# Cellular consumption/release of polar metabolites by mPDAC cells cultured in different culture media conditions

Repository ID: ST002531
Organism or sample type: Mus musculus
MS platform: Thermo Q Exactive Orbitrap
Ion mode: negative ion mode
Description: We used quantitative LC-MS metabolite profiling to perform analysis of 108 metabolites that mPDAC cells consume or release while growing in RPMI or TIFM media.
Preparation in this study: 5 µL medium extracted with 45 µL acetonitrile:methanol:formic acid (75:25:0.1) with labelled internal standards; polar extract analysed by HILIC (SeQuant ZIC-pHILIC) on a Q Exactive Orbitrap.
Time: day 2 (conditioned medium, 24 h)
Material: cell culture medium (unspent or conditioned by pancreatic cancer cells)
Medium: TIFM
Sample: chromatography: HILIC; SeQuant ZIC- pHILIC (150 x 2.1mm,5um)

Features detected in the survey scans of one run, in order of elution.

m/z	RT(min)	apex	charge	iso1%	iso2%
255.108	2.04	1.6e5	-	-	-
752.645	2.04	1.6e5	-	-	-
250.851	2.04	1.3e5	-	-	-
184.705	2.04	1.1e5	-	-	-
74.227	2.04	9.4e4	-	-	-
271.289	2.06	1.6e5	-	-	-
301.241	2.06	1.5e5	-	-	-
340.973	2.06	1.3e5	-	-	-
138.030	2.06	1.2e5	-	-	-
253.219	2.06	1.2e5	-	-	-
410.225	2.06	8.2e4	-	-	-
90.446	2.06	7.8e4	-	-	-
199.172	2.08	2.1e5	-	-	-
299.261	2.08	1.4e5	-	-	-
183.969	2.08	1.4e5	-	-	-
80.012	2.08	1.1e5	-	-	-
430.201	2.08	9.3e4	-	-	-
255.127	2.08	7.3e4	-	-	-
245.086	2.10	1.2e5	-	-	-
91.041	2.10	9.2e4	-	-	-
98.813	2.10	8.7e4	-	-	-
451.258	2.12	1.9e5	-	-	-
229.056	2.12	1.4e5	-	-	-
258.244	2.12	1.3e5	-	-	-
350.360	2.12	1.2e5	-	-	-
349.279	2.12	9.3e4	-	-	-
423.945	2.14	1.5e5	-	-	-
499.359	2.14	1.3e5	-	-	-
167.020	2.14	9.0e4	-	-	-
166.959	2.14	8.9e4	-	-	-
389.239	2.14	8.3e4	-	-	-
115.973	2.14	7.0e4	-	-	-
890.743	2.14	6.5e4	-	-	-
130.846	2.14	5.6e4	-	-	-
169.100	2.18	1.6e5	-	-	-
241.074	2.18	9.4e4	-	-	-
584.362	2.18	8.4e4	-	-	-
312.353	2.18	4.7e4	-	-	-
171.141	2.20	2.5e5	-	-	-
165.042	2.20	2.1e5	-	-	-
518.346	2.20	1.1e5	-	-	-
539.256	2.20	1.0e5	-	-	-
253.147	2.20	1.0e5	-	-	-
188.095	2.20	8.1e4	-	-	-
159.541	2.20	7.0e4	-	-	-
201.024	2.20	6.3e4	-	-	-
751.634	2.20	6.0e4	-	-	-
255.183	2.20	5.4e4	-	-	-
826.663	2.20	5.3e4	-	-	-
250.849	2.20	5.0e4	-	-	-
119.946	2.20	4.8e4	-	-	-
115.944	2.20	4.7e4	-	-	-
220.064	2.22	2.0e5	-	-	-
216.058	2.22	1.3e5	-	-	-
423.953	2.22	9.8e4	-	-	-
255.201	2.22	7.5e4	-	-	-
123.990	2.22	7.3e4	-	-	-
875.669	2.22	7.1e4	-	-	-
606.417	2.22	5.4e4	-	-	-
708.597	2.22	5.1e4	-	-	-
221.157	2.22	4.4e4	-	-	-
137.988	2.22	4.3e4	-	-	-
98.940	2.22	3.9e4	-	-	-
125.901	2.22	3.9e4	-	-	-
249.034	2.24	1.4e5	-	-	-
162.984	2.24	6.5e4	-	-	-
340.998	2.24	5.1e4	-	-	-
90.447	2.24	3.4e4	-	-	-
85.206	2.24	3.4e4	-	-	-
556.331	2.26	1.8e5	1	24	-
136.045	2.26	9.1e4	-	-	-
270.254	2.26	4.1e4	-	-	-
203.131	2.26	3.5e4	-	-	-
141.648	2.26	2.3e4	-	-	-
403.023	2.28	8.2e4	-	-	-
411.494	2.28	2.7e4	-	-	-
88.766	2.28	2.1e4	-	-	-
76.971	2.30	8.8e4	-	-	-
211.099	2.30	5.0e4	-	-	-
662.408	2.30	4.2e4	-	-	-
132.869	2.30	3.2e4	-	-	-
74.222	2.30	2.7e4	-	-	-
148.954	2.32	2.1e5	-	-	-
511.225	2.32	1.2e5	1	28	-
243.182	2.32	4.3e4	-	-	-
450.261	2.32	3.7e4	-	-	-
188.415	2.32	3.1e4	-	-	-
85.215	2.32	2.6e4	-	-	-
143.109	2.34	2.3e5	-	-	-
117.020	2.34	5.6e4	-	-	-
189.115	2.34	4.9e4	-	-	-
88.005	2.34	3.5e4	-	-	-
357.287	2.34	3.4e4	-	-	-
242.106	2.34	2.0e4	-	-	-
292.194	2.36	2.9e4	-	-	-
312.302	2.36	2.8e4	-	-	-
350.358	2.36	2.6e4	-	-	-
225.009	2.40	6.7e4	-	-	-
156.068	2.40	5.6e4	-	-	-
194.990	2.40	4.0e4	-	-	-
227.131	2.40	3.6e4	-	-	-
140.920	2.40	3.1e4	-	-	-
170.084	2.40	2.3e4	-	-	-
292.202	2.40	2.1e4	-	-	-
159.086	2.42	1.5e5	-	-	-
275.152	2.42	6.4e4	-	-	-
319.029	2.42	3.1e4	-	-	-
255.197	2.42	3.0e4	-	-	-
143.072	2.42	2.8e4	-	-	-
129.093	2.44	1.3e5	-	-	-
448.310	2.44	1.0e5	1	36	-
77.015	2.44	6.9e4	-	-	-
164.979	2.44	4.7e4	-	-	-
235.123	2.44	2.7e4	-	-	-
287.116	2.44	2.3e4	-	-	-
165.021	2.44	2.2e4	-	-	-
229.110	2.46	6.7e4	-	-	-
112.053	2.46	6.4e4	-	-	-
159.104	2.46	4.9e4	-	-	-
301.123	2.46	3.7e4	-	-	-
241.110	2.46	2.9e4	-	-	-
197.084	2.46	2.6e4	-	-	-
213.115	2.46	2.3e4	-	-	-
222.985	2.46	2.1e4	-	-	-
226.110	2.46	2.0e4	-	-	-
297.137	2.48	2.5e5	1	15	-
231.126	2.48	1.2e5	-	-	-
175.099	2.48	1.1e5	-	-	-
285.128	2.48	7.5e4	-	-	-
243.126	2.48	6.9e4	-	-	-
190.147	2.48	6.0e4	-	-	-
171.104	2.48	4.2e4	-	-	-
333.114	2.48	3.2e4	-	-	-
240.145	2.48	2.4e4	-	-	-
115.077	2.50	1.5e5	-	-	-
215.094	2.50	1.1e5	-	-	-
165.057	2.50	6.4e4	-	-	-
154.089	2.50	5.8e4	-	-	-
145.088	2.50	5.5e4	-	-	-
261.136	2.50	5.2e4	-	-	-
185.029	2.50	4.9e4	-	-	-
172.072	2.50	4.5e4	-	-	-
201.115	2.50	4.5e4	-	-	-
227.094	2.50	3.8e4	-	-	-
94.978	2.50	3.5e4	-	-	-
144.963	2.50	3.5e4	-	-	-
201.079	2.50	3.4e4	-	-	-
185.084	2.50	3.4e4	-	-	-
199.099	2.50	3.0e4	-	-	-
142.052	2.50	2.7e4	-	-	-
213.079	2.50	2.5e4	-	-	-
77.684	2.50	2.4e4	-	-	-
372.159	2.50	2.3e4	-	-	-
149.062	2.52	6.8e4	-	-	-
202.110	2.52	4.1e4	-	-	-
192.947	2.52	3.6e4	-	-	-
135.077	2.52	2.9e4	-	-	-
236.095	2.52	2.7e4	-	-	-
146.960	2.52	2.1e4	-	-	-
217.110	2.53	3.9e4	-	-	-
171.068	2.53	2.9e4	-	-	-
309.104	2.53	2.9e4	-	-	-
157.088	2.53	2.5e4	-	-	-
193.110	2.53	2.5e4	-	-	-
122.969	2.55	6.3e4	-	-	-
145.050	2.55	4.3e4	-	-	-
140.073	2.55	3.0e4	-	-	-
128.073	2.55	2.8e4	-	-	-
76.971	2.57	1.2e5	-	-	-
149.996	2.57	3.6e4	-	-	-
115.005	2.57	3.2e4	-	-	-
226.020	2.57	3.0e4	-	-	-
130.088	2.57	2.1e4	-	-	-
209.010	2.57	2.0e4	-	-	-
191.021	2.59	1.1e5	-	-	-
91.031	2.59	3.8e4	-	-	-
233.069	2.59	3.7e4	-	-	-
199.009	2.59	3.7e4	-	-	-
136.045	2.59	3.4e4	-	-	-
239.999	2.59	3.3e4	-	-	-
178.967	2.59	2.1e4	-	-	-
117.930	2.61	1.1e5	-	-	-
210.933	2.61	6.3e4	-	-	-
161.047	2.61	4.1e4	-	-	-
411.093	2.61	3.3e4	-	-	-
81.046	2.61	2.0e4	-	-	-
112.986	2.63	4.0e4	-	-	-
162.962	2.63	3.2e4	-	-	-
213.966	2.65	6.7e4	-	-	-
135.046	2.65	4.4e4	-	-	-
164.037	2.65	2.2e4	-	-	-
174.956	2.68	7.2e4	-	-	-
407.035	2.68	4.1e4	-	-	-
187.063	2.68	2.6e4	-	-	-
203.004	2.70	3.6e4	-	-	-
137.026	2.70	2.1e4	-	-	-
179.013	2.72	1.3e5	-	-	-
208.936	2.72	1.2e5	-	-	-
242.009	2.72	4.8e4	-	-	-
114.935	2.72	4.2e4	-	-	-
